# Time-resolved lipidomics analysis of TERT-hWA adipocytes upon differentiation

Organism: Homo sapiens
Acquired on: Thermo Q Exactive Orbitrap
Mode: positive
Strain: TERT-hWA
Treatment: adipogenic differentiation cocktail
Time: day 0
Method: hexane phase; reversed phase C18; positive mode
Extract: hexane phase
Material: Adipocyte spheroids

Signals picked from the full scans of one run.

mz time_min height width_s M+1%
422.7696 1.12 4.9e4 156 -
442.6499 1.12 4.9e4 19 -
308.7627 1.12 4.5e4 21 -
440.6528 1.12 4.4e4 19 -
408.7081 1.12 3.9e4 30 -
266.7764 1.12 3.8e4 24 -
380.6968 1.12 3.8e4 24 -
572.6289 1.12 3.7e4 30 -
482.7255 1.12 3.5e4 70 -
524.6256 1.12 3.1e4 24 -
558.5672 1.12 2.9e4 16 -
444.6471 1.12 2.8e4 11 -
342.8288 1.12 2.8e4 108 -
632.5840 1.12 2.7e4 27 -
386.6880 1.12 2.6e4 14 -
426.7806 1.12 2.6e4 22 -
582.5841 1.12 2.2e4 22 -
338.7966 1.17 1.3e5 49 -
340.7936 1.17 1.2e5 51 -
256.8209 1.17 1.0e5 35 -
456.7112 1.17 9.4e4 38 -
396.7554 1.17 7.2e4 43 -
258.8181 1.17 4.9e4 32 -
516.6673 1.17 4.8e4 30 -
342.7899 1.17 4.3e4 43 -
326.2328 1.17 4.0e4 51 -
424.7664 1.17 3.6e4 65 -
353.1944 1.17 3.6e4 22 -
368.8221 1.17 3.1e4 43 -
406.7110 1.17 3.1e4 35 -
512.6730 1.17 3.0e4 30 -
264.7794 1.17 3.0e4 24 -
284.8497 1.17 3.0e4 95 -
306.7656 1.17 3.0e4 27 -
402.7643 1.17 2.9e4 33 -
498.6115 1.17 2.9e4 14 -
265.1433 1.17 2.8e4 16 -
464.6700 1.17 2.6e4 30 -
526.6227 1.17 2.6e4 24 -
540.6845 1.17 2.4e4 35 -
307.8029 1.17 2.2e4 14 -
318.7738 1.17 2.2e4 22 -
284.8313 1.17 1.8e4 11 -
328.1334 1.21 1.8e5 8 -
314.2326 1.21 1.5e5 24 17
351.2491 1.21 1.5e5 8 -
269.1749 1.21 1.4e5 14 -
376.2697 1.21 1.2e5 14 -
398.7524 1.21 9.7e4 40 -
400.2698 1.21 9.3e4 24 29
312.7826 1.21 8.0e4 32 -
254.8239 1.21 7.9e4 35 -
316.7768 1.21 7.8e4 35 -
321.2425 1.21 7.3e4 21 -
279.1956 1.21 6.0e4 21 -
372.7384 1.21 5.7e4 32 -
374.7353 1.21 4.7e4 30 -
370.2226 1.21 4.6e4 19 -
466.6667 1.21 3.8e4 35 -
574.6255 1.21 3.6e4 27 -
366.8071 1.21 3.1e4 175 -
368.7183 1.21 2.3e4 14 -
410.7054 1.21 2.0e4 24 -
370.2592 1.26 1.4e5 13 -
316.2485 1.26 8.2e4 40 -
324.2748 1.26 7.0e4 19 -
307.2479 1.26 6.7e4 16 -
315.1360 1.26 6.5e4 19 -
344.2433 1.26 4.8e4 46 -
432.6944 1.26 4.7e4 32 -
290.7936 1.26 4.5e4 46 -
364.2336 1.26 3.6e4 180 -
348.7524 1.26 3.2e4 38 -
374.2544 1.26 3.1e4 51 -
732.5483 1.26 2.8e4 16 -
488.6560 1.26 1.9e4 19 -
350.2541 1.26 1.8e4 11 -
283.1907 1.31 1.1e5 14 -
325.2011 1.31 1.1e5 16 18
372.2748 1.31 7.4e4 19 -
402.2856 1.31 6.5e4 14 -
251.1283 1.31 5.9e4 19 -
430.6973 1.31 4.8e4 35 -
273.8614 1.31 4.5e4 75 -
426.8016 1.31 2.9e4 135 -
434.6915 1.31 2.6e4 27 -
271.1697 1.31 2.5e4 30 -
257.0999 1.31 2.4e4 14 -
428.7003 1.31 2.3e4 24 -
374.2906 1.31 2.1e4 32 -
352.7843 1.31 2.1e4 49 -
408.2596 1.31 1.8e4 11 -
253.1801 1.35 1.7e5 13 -
328.2485 1.35 1.1e5 14 -
306.2641 1.35 1.1e5 11 -
414.2855 1.35 8.1e4 16 -
364.8106 1.35 7.8e4 213 29
267.1596 1.35 6.8e4 27 -
299.1757 1.35 5.9e4 14 -
265.1800 1.35 4.7e4 19 -
358.2600 1.35 3.2e4 14 -
323.1862 1.35 3.2e4 16 -
292.7909 1.35 2.9e4 40 -
382.7675 1.35 2.4e4 30 -
267.9178 1.35 2.1e4 30 -
506.7428 1.35 2.0e4 32 -
310.2380 1.35 1.8e4 19 -
368.2800 1.39 1.8e5 11 -
348.2741 1.39 7.5e4 16 -
316.2122 1.39 6.9e4 51 -
400.2333 1.39 3.0e4 22 -
311.2213 1.39 2.5e4 43 -
364.3058 1.39 2.5e4 84 -
790.5892 1.39 2.3e4 11 -
370.2018 1.44 1.8e5 16 19
325.1438 1.44 1.4e5 11 -
334.2228 1.44 1.0e5 14 -
324.8086 1.44 4.1e4 59 -
388.2693 1.44 3.8e4 81 -
322.8115 1.44 3.0e4 49 -
342.1700 1.44 2.9e4 13 -
350.7495 1.44 2.7e4 40 -
394.2593 1.44 1.9e4 30 -
380.7703 1.44 1.7e4 27 -
334.2591 1.44 1.6e4 19 -
266.2119 1.48 1.6e5 8 -
378.3008 1.48 1.5e5 11 -
308.2224 1.48 1.1e5 11 -
408.7812 1.48 4.5e4 127 -
302.1544 1.48 3.4e4 11 -
392.7960 1.48 3.3e4 151 -
287.2004 1.48 2.8e4 27 -
428.3015 1.48 2.7e4 22 -
266.1966 1.48 2.1e4 49 -
326.8234 1.48 2.1e4 22 -
484.7597 1.48 1.9e4 32 -
344.3164 1.48 1.6e4 19 -
388.2124 1.53 1.9e5 11 -
350.2693 1.53 1.3e5 11 -
299.1621 1.53 1.2e5 11 -
343.1545 1.53 7.1e4 11 -
480.7285 1.53 3.6e4 67 -
337.2363 1.53 3.3e4 22 -
293.2108 1.53 3.1e4 89 -
390.7992 1.53 2.6e4 70 -
416.3012 1.53 2.2e4 19 -
346.2955 1.53 2.1e4 22 -
408.3326 1.53 1.7e4 30 -
261.1100 1.53 1.6e4 22 -
354.2278 1.58 1.6e5 14 -
337.2013 1.58 1.4e5 14 -
290.2846 1.58 6.0e4 14 -
313.2849 1.58 3.0e4 14 -
286.8342 1.58 1.9e4 35 -
410.7804 1.58 1.9e4 35 -
378.3217 1.62 9.6e4 11 -
289.1777 1.62 9.5e4 8 -
265.2166 1.62 5.7e4 19 -
313.2375 1.62 5.0e4 11 -
340.2850 1.62 4.0e4 16 -
368.3163 1.62 3.3e4 19 -
281.2111 1.62 2.6e4 30 -
420.2602 1.62 2.5e4 32 -
268.8647 1.62 2.2e4 46 -
464.7433 1.62 1.9e4 43 -
307.1902 1.62 1.9e4 27 -
450.7551 1.62 1.9e4 24 -
251.2008 1.67 6.5e4 16 -
336.1290 1.67 6.5e4 16 -
406.7844 1.67 4.1e4 226 -
382.8374 1.67 4.0e4 132 -
286.2743 1.67 3.9e4 43 -
290.1349 1.67 2.2e4 137 -
266.8498 1.67 2.0e4 40 -
264.8529 1.67 2.0e4 24 -
328.8202 1.67 1.6e4 22 -
278.8936 1.71 6.5e4 178 -
314.3056 1.71 4.8e4 16 -
343.2593 1.71 4.7e4 11 -
551.3963 1.71 4.1e4 11 -
285.2061 1.71 2.4e4 16 -
507.3699 1.75 1.2e5 16 60
529.3832 1.75 6.6e4 16 64
620.4377 1.75 4.0e4 13 -
262.1806 1.75 2.5e4 13 -
358.7811 1.75 2.0e4 32 -
485.3566 1.80 1.7e5 16 52
576.4116 1.80 6.3e4 16 38
289.2163 1.80 3.5e4 29 -
426.3068 1.80 3.4e4 13 -
336.8517 1.80 2.7e4 100 -
284.8701 1.85 1.4e5 266 -
368.2927 1.85 1.1e5 11 -
532.3852 1.85 1.0e5 16 38
492.3174 1.85 9.0e4 11 -
464.2864 1.85 7.7e4 11 -
340.2615 1.85 7.0e4 11 -
294.8660 1.85 6.9e4 199 -
908.6531 1.85 5.5e4 11 -
338.2325 1.85 4.7e4 16 -
